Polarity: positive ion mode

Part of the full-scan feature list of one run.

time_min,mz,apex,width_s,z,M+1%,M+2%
0.16,130.968,3.9e1,12,-,-,-
0.25,141.963,1.3e2,4,-,-,-
0.39,113.966,4.3e1,20,-,-,-
0.49,128.954,4.2e1,14,-,-,-
0.60,130.968,4.0e1,11,-,-,-
0.68,146.169,4.1e1,5,-,-,-
0.70,223.993,3.0e2,3,-,-,-
0.70,111.012,2.3e2,5,-,-,-
0.70,200.976,1.7e2,4,-,-,-
0.70,128.022,1.4e2,4,-,-,-
0.70,413.885,9.2e1,4,-,-,-
0.70,671.847,9.1e1,3,-,-,-
0.70,299.906,7.8e1,4,-,-,-
0.70,183.968,7.0e1,3,-,-,-
0.70,201.977,6.5e1,3,-,-,-
0.70,100.027,4.6e1,4,-,-,-
0.71,110.003,7.2e2,3,-,-,-
0.71,140.963,3.0e2,4,-,-,-
0.71,254.946,2.4e2,4,1,28,19
0.71,112.009,2.2e2,4,-,-,-
0.71,182.964,2.0e2,3,-,-,-
0.71,213.919,1.9e2,4,-,-,-
0.71,151.038,1.1e2,4,-,-,-
0.71,225.991,1.0e2,4,-,-,-
0.71,114.990,9.8e1,4,-,-,-
0.71,231.929,9.6e1,3,-,-,-
0.71,641.878,8.2e1,4,-,-,-
0.71,638.886,7.8e1,3,-,-,-
0.71,670.832,5.8e1,3,-,-,-
0.71,184.966,5.6e1,5,-,-,-
0.71,415.885,5.4e1,3,-,-,-
0.72,640.893,7.5e1,4,-,-,-
0.72,129.038,7.1e1,3,-,-,-
0.72,414.895,6.9e1,4,-,-,-
0.72,384.937,6.5e1,3,-,-,-
0.73,112.970,9.2e1,5,-,-,-
0.73,141.964,6.0e1,3,-,-,-
0.77,694.685,1.4e2,3,-,-,-
0.77,762.676,9.7e1,4,-,-,-
0.77,932.598,8.5e1,3,-,-,-
0.77,930.598,8.3e1,3,-,-,-
0.77,1016.558,7.9e1,2,-,-,-
0.77,1100.516,7.7e1,2,-,-,-
0.77,512.786,7.1e1,3,-,-,-
0.78,274.877,4.7e2,4,-,-,-
0.78,528.761,2.2e2,3,-,-,-
0.78,444.801,1.5e2,3,-,-,-
0.78,596.744,4.8e1,2,-,-,-
0.79,460.773,2.9e2,3,-,-,-
0.79,610.728,1.4e2,3,-,-,-
0.79,616.684,1.2e2,2,-,-,-
0.79,794.624,1.2e2,3,-,-,-
0.79,862.604,1.2e2,3,-,-,-
0.79,780.649,1.0e2,4,-,-,-
0.79,950.567,6.4e1,3,-,-,-
0.79,462.775,6.4e1,2,-,-,-
0.79,376.817,5.6e1,3,-,-,-
0.79,1076.493,4.6e1,2,-,-,-
0.79,1194.437,4.4e1,2,-,-,-
0.79,997.538,3.8e1,4,-,-,-
0.79,1161.449,3.7e1,2,-,-,-
0.79,290.848,2.7e3,2,-,-,-
0.79,206.883,1.6e3,2,-,-,-
0.79,122.925,9.7e2,4,-,-,-
0.79,292.850,9.1e2,3,-,-,-
0.79,542.736,8.6e2,3,-,-,-
0.79,208.888,5.0e2,3,-,-,-
0.79,544.733,4.7e2,4,-,-,-
0.79,124.926,2.1e2,3,-,-,-
0.79,190.915,1.7e2,3,-,-,-
0.79,374.816,1.3e2,3,-,-,-
0.79,380.769,1.2e2,2,-,-,-
0.79,294.851,1.2e2,3,-,-,-
0.79,948.572,1.2e2,3,-,-,-
0.79,532.717,1.1e2,2,-,-,-
0.79,1032.524,9.0e1,3,-,-,-
0.81,212.852,2.9e2,3,-,-,-
0.82,185.036,3.0e2,2,-,-,-
0.82,171.021,1.1e2,2,-,-,-
0.83,105.114,6.0e1,4,-,-,-
0.83,134.048,5.2e1,4,-,-,-
0.85,258.114,6.2e1,3,-,-,-
0.85,148.060,4.6e2,3,1,5,-
0.85,130.050,3.2e2,4,-,-,-
0.85,102.056,9.0e1,3,-,-,-
0.85,104.072,6.2e1,2,-,-,-
0.85,305.138,4.9e1,4,-,-,-
0.86,147.078,1.8e2,4,-,-,-
0.87,215.022,7.2e1,4,-,-,-
0.88,219.031,1.5e2,4,-,-,-
0.88,203.056,6.2e1,3,-,-,-
0.88,118.090,5.1e1,4,-,-,-
0.90,138.056,1.7e2,2,-,-,-
0.90,455.123,1.7e2,2,-,-,-
0.91,293.068,3.2e2,3,-,-,-
0.92,263.020,3.8e2,7,-,-,-
0.92,116.072,2.4e2,3,-,-,-
0.92,264.020,3.8e1,3,-,-,-
0.93,134.046,4.1e1,5,-,-,-
0.94,543.137,7.3e2,3,1,22,-
0.94,365.109,5.4e2,6,-,-,-
0.94,325.116,5.3e2,3,-,-,-
0.94,383.083,4.7e2,5,-,-,-
0.94,335.068,3.0e2,3,-,-,-
0.94,343.131,2.8e2,2,-,-,-
0.94,127.042,2.5e2,4,1,9,-
0.94,490.184,1.7e2,4,-,-,-
0.94,527.159,9.4e1,2,-,-,-
0.94,163.063,9.2e1,4,-,-,-
0.94,384.092,8.3e1,4,-,-,-
0.94,1066.317,5.9e1,3,-,-,-
0.95,276.124,1.7e2,3,-,-,-
0.95,145.050,1.7e2,3,-,-,-
0.95,279.053,5.8e1,4,-,-,-
0.95,1408.442,5.1e1,3,-,-,-
0.95,109.031,5.1e1,3,-,-,-
0.95,1749.547,3.7e1,2,-,-,-
0.96,382.085,6.4e2,4,-,-,-
0.96,348.073,4.8e2,2,-,-,-
0.96,723.203,3.0e2,4,1,28,-
0.96,738.159,1.4e2,4,1,52,-
0.96,576.102,8.9e1,3,1,38,-
0.96,476.169,7.1e1,5,-,-,-
0.96,541.136,7.0e1,2,-,-,-
0.96,558.093,6.8e1,3,-,-,-
0.96,783.211,6.1e1,4,-,-,-
0.96,837.140,5.1e1,4,-,-,-
0.97,396.041,6.1e1,7,-,-,-
0.97,859.135,5.7e1,3,-,-,-
0.97,836.131,4.1e1,5,-,-,-
1.00,517.009,6.3e1,4,-,-,-
1.01,460.209,3.6e1,4,-,-,-
1.10,321.970,4.2e1,8,-,-,-
1.10,277.038,3.8e1,8,-,-,-
1.11,277.976,8.7e1,8,-,-,-
1.13,365.111,4.1e1,4,-,-,-
1.28,118.087,9.0e1,4,-,-,-
1.30,146.095,6.1e1,3,-,-,-
1.31,277.032,5.3e1,3,-,-,-
1.32,185.010,9.4e1,8,-,-,-
1.42,150.060,1.1e2,4,-,-,-
1.42,133.036,5.9e1,5,-,-,-
1.43,133.032,6.8e1,3,-,-,-
1.47,113.025,6.0e1,4,-,-,-
1.47,141.019,5.3e1,3,-,-,-
1.47,143.038,4.9e1,4,-,-,-
1.47,125.026,4.4e1,3,-,-,-
1.48,169.016,1.6e2,3,1,9,-
1.48,242.993,1.2e2,4,-,-,-
1.48,222.065,5.2e1,2,-,-,-
1.49,322.086,5.0e1,5,-,-,-
1.50,393.987,2.7e2,3,-,-,-
1.50,437.979,2.4e2,3,-,-,-
1.50,129.020,2.1e2,4,-,-,-
1.50,139.006,2.0e2,4,-,-,-
1.50,111.010,6.3e1,4,-,-,-
1.50,322.092,5.1e1,7,-,-,-
1.50,230.994,4.1e1,4,-,-,-
1.51,438.987,1.9e2,3,-,-,-
1.51,139.003,1.7e2,5,-,-,-
1.51,337.093,1.2e2,4,2,54,-
1.60,158.963,4.2e1,5,-,-,-
1.72,141.963,5.7e1,14,-,-,-
1.75,158.966,5.3e1,17,-,-,-
1.81,322.089,1.1e2,4,2,25,-
1.83,332.137,9.1e1,3,-,-,-
1.84,113.036,9.9e1,3,-,-,-
1.88,182.083,4.0e2,3,1,13,-
1.88,165.056,2.8e2,3,-,-,-
1.88,307.082,2.6e2,4,2,30,-
1.88,613.163,1.4e2,2,1,32,-
1.88,136.076,1.2e2,3,-,-,-
1.88,147.045,4.9e1,3,-,-,-
1.88,123.047,4.6e1,3,-,-,-
1.89,101.025,8.0e1,4,-,-,-
1.94,158.963,5.2e1,7,-,-,-
1.95,348.074,1.5e2,3,-,-,-
1.96,132.102,2.5e2,3,-,-,-
1.98,269.113,1.7e2,3,-,-,-
2.00,136.065,1.5e2,3,-,-,-
2.05,132.101,3.5e2,3,-,-,-
2.05,133.108,3.7e1,3,-,-,-
2.05,152.059,4.8e1,4,-,-,-
2.13,141.960,5.5e1,6,-,-,-
2.21,568.147,4.2e1,4,-,-,-
2.22,141.958,4.6e1,4,-,-,-
2.31,538.131,4.8e1,3,-,-,-
2.33,128.954,3.7e1,26,-,-,-
2.44,141.964,3.9e1,11,-,-,-
2.49,158.964,7.6e1,50,-,-,-
2.56,166.086,4.4e2,3,-,-,-
2.58,128.956,3.7e1,8,-,-,-
2.61,141.960,4.2e1,6,-,-,-
2.65,384.121,3.8e1,4,-,-,-
2.67,141.964,5.1e1,5,-,-,-
2.70,128.954,3.9e1,12,-,-,-
2.73,219.137,6.7e1,3,-,-,-
2.75,141.962,3.7e1,5,-,-,-
2.78,219.052,5.5e1,3,-,-,-
2.81,130.970,4.2e1,26,-,-,-
2.85,219.053,5.9e1,3,-,-,-
2.92,474.178,1.7e2,3,1,26,-
2.92,141.960,4.2e1,12,-,-,-
2.94,319.145,3.7e1,4,-,-,-
2.97,113.967,5.2e1,52,-,-,-
3.01,130.970,4.6e1,8,-,-,-
3.03,298.100,4.6e1,3,-,-,-
3.08,128.956,3.7e1,11,-,-,-
3.09,235.146,5.0e1,4,-,-,-
3.09,141.960,4.4e1,8,-,-,-
3.14,448.199,2.0e2,3,-,-,-
3.18,158.964,8.2e1,31,-,-,-
3.19,205.098,1.5e2,3,-,-,-
3.20,188.071,4.0e2,3,-,-,-
3.29,113.967,5.0e1,24,-,-,-
3.45,113.965,5.1e1,31,-,-,-
3.47,130.971,4.7e1,14,-,-,-
3.51,141.961,5.1e1,12,-,-,-
3.59,581.151,1.8e3,3,1,30,9
3.63,436.179,4.1e1,3,-,-,-
3.64,141.962,4.2e1,6,-,-,-
3.65,128.954,4.1e1,57,-,-,-
3.65,113.969,3.9e1,5,-,-,-
3.78,595.161,7.0e1,3,1,36,-
3.79,582.158,1.9e3,4,1,26,-
3.79,580.151,1.2e2,3,-,-,-
3.79,1214.210,9.3e1,4,1,68,-
3.79,1162.329,6.2e1,4,-,-,-
3.79,681.081,5.2e1,4,-,-,-
3.79,635.072,4.7e1,3,-,-,-
3.80,608.110,6.9e1,3,1,49,-
3.80,603.138,4.9e1,5,-,-,-
3.80,1741.448,4.7e1,2,-,-,-
3.81,579.138,7.7e1,4,-,-,-
3.86,141.961,4.4e1,32,-,-,-
3.87,547.144,4.2e1,3,-,-,-
3.88,565.157,2.1e3,3,1,28,7
3.92,209.155,5.3e1,3,-,-,-
3.92,611.164,2.2e3,3,1,30,9
3.92,664.076,5.6e1,3,-,-,-
3.98,113.967,5.1e1,19,-,-,-
3.99,595.170,5.6e1,3,-,-,-
4.00,158.965,9.5e1,45,-,-,-
4.00,113.965,5.1e1,5,-,-,-
4.05,245.190,7.0e1,3,-,-,-
4.05,1693.463,6.4e1,3,-,-,-
4.05,587.146,5.3e1,4,-,-,-
4.05,665.081,4.8e1,4,-,-,-
4.05,1184.240,4.3e1,4,-,-,-
4.06,566.162,2.2e3,3,1,27,6
4.06,547.149,1.9e2,4,-,-,-
4.06,1129.315,1.1e2,3,-,-,-
4.06,592.117,4.3e1,3,-,-,-
4.08,339.072,9.8e2,3,1,20,-
4.11,449.110,7.7e2,3,1,27,-
4.11,611.171,5.3e1,5,-,-,-
4.14,773.202,3.9e2,3,1,39,-
4.15,565.155,3.1e3,4,1,31,-
4.15,587.145,4.1e1,4,-,-,-
4.16,547.152,1.0e2,4,-,-,-
4.25,236.187,2.6e2,4,-,-,-
4.28,595.167,2.7e3,3,1,31,8
4.28,648.088,7.6e1,2,-,-,-
4.28,433.123,7.1e1,3,-,-,-
4.34,480.228,2.0e2,3,-,-,-
4.38,179.074,3.9e1,3,-,-,-
4.39,757.204,9.4e2,3,1,37,14
4.41,625.180,2.8e3,3,1,30,-
4.41,787.216,2.2e3,3,1,37,11
4.41,628.194,5.5e1,3,-,-,-
4.41,482.243,4.7e1,3,-,-,-
4.42,678.092,5.8e1,3,1,65,-
4.44,535.152,3.2e2,4,1,31,-
4.46,480.232,1.8e2,4,-,-,-
4.48,113.967,5.4e1,24,-,-,-
4.49,482.243,3.6e1,4,-,-,-
4.50,141.963,4.0e1,16,-,-,-
4.51,801.238,4.8e1,3,-,-,-
4.52,683.156,1.9e2,4,-,-,-
4.52,684.148,7.5e1,4,-,-,-
4.54,595.169,1.0e2,5,-,-,-
4.54,279.177,4.2e1,2,-,-,-
4.55,433.120,9.7e1,3,-,-,-
4.55,128.954,4.1e1,7,-,-,-
4.57,757.204,5.3e2,3,1,32,-
4.57,141.960,3.7e1,7,-,-,-
4.58,787.216,3.7e2,3,1,43,20
4.61,347.173,3.9e1,3,-,-,-
4.62,581.158,4.7e1,3,-,-,-
4.62,141.964,4.6e1,14,-,-,-
4.63,339.077,7.7e1,3,-,-,-
4.64,341.144,5.3e1,3,-,-,-
4.65,503.198,2.3e2,3,1,31,-
4.65,520.196,7.1e1,3,-,-,-
4.65,538.233,5.7e1,4,-,-,-
4.65,593.155,4.9e1,4,-,-,-
4.67,147.048,1.1e2,3,1,14,-
4.70,463.130,1.2e2,3,-,-,-
4.72,449.115,3.8e2,4,1,27,-
4.73,111.018,3.8e1,9,-,-,-
4.74,339.080,4.5e1,2,-,-,-
4.75,479.123,6.7e1,3,-,-,-
4.84,147.048,5.2e1,4,-,-,-
4.85,801.232,3.7e3,3,1,37,11
4.85,741.209,7.6e2,3,1,41,13
4.85,854.147,3.6e1,4,-,-,-
4.86,493.140,6.2e1,3,-,-,-
4.86,177.058,3.9e1,5,-,-,-
4.87,771.222,3.6e3,4,1,36,11
4.90,655.201,6.2e1,4,-,-,-
4.99,182.191,5.9e1,5,-,-,-
5.01,186.960,4.2e1,34,-,-,-
5.04,639.200,4.7e2,4,1,30,-
5.05,111.021,4.1e1,40,-,-,-
5.06,609.187,1.9e2,4,1,32,-
5.08,577.164,2.2e2,4,1,34,-
5.11,625.174,8.0e1,5,-,-,-
5.12,141.963,4.6e1,22,-,-,-
5.12,741.212,9.8e1,4,-,-,-
5.13,191.146,3.6e1,4,-,-,-
5.14,801.223,6.3e1,5,-,-,-
5.14,787.212,3.9e1,3,-,-,-
5.16,771.220,1.0e2,5,1,51,-
5.21,433.116,4.7e1,5,-,-,-
5.25,859.200,1.1e2,4,-,-,-
5.29,493.133,2.4e3,4,1,29,-
5.29,985.265,1.9e2,4,-,-,-
5.30,492.140,5.0e1,4,-,-,-
5.31,464.130,1.2e2,3,1,25,-
5.32,463.130,4.3e2,3,1,23,7
5.43,130.967,4.9e1,4,-,-,-
5.51,186.959,3.7e1,13,-,-,-
5.52,689.215,2.0e2,3,1,35,-
5.52,493.134,6.2e1,6,1,31,-
5.56,130.969,5.9e1,98,-,-,-
5.61,141.963,6.1e1,27,-,-,-
5.62,659.207,7.2e1,4,-,-,-
5.66,801.229,8.5e1,2,-,-,-
5.66,141.959,4.3e1,6,-,-,-
5.68,128.956,4.7e1,8,-,-,-
5.70,689.215,2.5e2,4,1,37,-
5.73,771.219,4.3e1,3,-,-,-
5.83,128.954,5.5e1,12,-,-,-
5.84,141.960,4.2e1,5,-,-,-
5.86,113.967,6.0e1,105,-,-,-
5.95,141.963,5.1e1,33,-,-,-
5.97,128.956,4.5e1,6,-,-,-
6.05,130.969,6.3e1,24,-,-,-
6.11,186.961,5.0e1,37,-,-,-
6.18,130.967,6.1e1,8,-,-,-
6.36,186.963,5.1e1,20,1,10,-
6.42,128.954,5.9e1,27,-,-,-
6.50,128.957,4.3e1,5,-,-,-
6.52,141.965,4.8e1,13,-,-,-
6.55,186.961,5.0e1,10,-,-,-
6.93,141.962,5.5e1,35,-,-,-
6.94,130.969,7.3e1,48,-,-,-
6.96,186.963,4.8e1,4,-,-,-
7.00,186.960,4.8e1,27,-,-,-
7.04,130.969,6.5e1,18,-,-,-
7.06,158.964,1.5e2,258,-,-,-
7.12,195.141,3.8e1,5,-,-,-
7.13,293.213,7.8e1,5,-,-,-
7.14,275.203,1.5e2,6,-,-,-
7.14,293.216,8.2e1,6,-,-,-
7.14,364.141,7.9e1,9,-,-,-
7.14,351.219,3.7e1,3,-,-,-
7.22,141.965,4.9e1,4,-,-,-
7.32,128.955,6.6e1,52,-,-,-
7.37,186.960,5.5e1,10,-,-,-
7.43,128.953,6.3e1,11,-,-,-
7.53,186.959,5.2e1,4,-,-,-
7.54,366.155,4.3e1,6,-,-,-
7.55,307.092,5.3e1,4,-,-,-
7.55,353.237,3.7e1,6,-,-,-
7.56,295.231,9.2e1,5,-,-,-
7.56,195.142,6.3e1,10,-,-,-
7.57,266.070,4.2e1,5,-,-,-
7.59,141.963,6.7e1,62,-,-,-
7.59,113.966,6.5e1,24,-,-,-
7.65,161.135,6.5e1,8,-,-,-
7.66,179.145,8.8e1,10,-,-,-
7.66,279.097,3.9e1,10,-,-,-
7.67,186.960,5.0e1,6,-,-,-
7.71,112.020,4.1e1,5,-,-,-
7.86,130.969,6.7e1,98,-,-,-
7.95,128.955,6.8e1,38,-,-,-
7.99,113.967,6.5e1,37,-,-,-
8.01,186.962,5.8e1,28,-,-,-
8.19,112.020,3.6e1,3,-,-,-
8.20,186.959,5.3e1,4,-,-,-
8.28,110.020,3.6e1,6,-,-,-
8.30,186.959,5.3e1,14,-,-,-
8.44,141.964,6.5e1,15,-,-,-
8.45,113.965,6.7e1,4,-,-,-
8.57,186.963,5.6e1,6,-,-,-
8.57,186.959,5.0e1,6,-,-,-
8.64,113.967,6.9e1,36,-,-,-
8.76,186.963,6.6e1,7,-,-,-
8.82,186.960,5.6e1,5,-,-,-
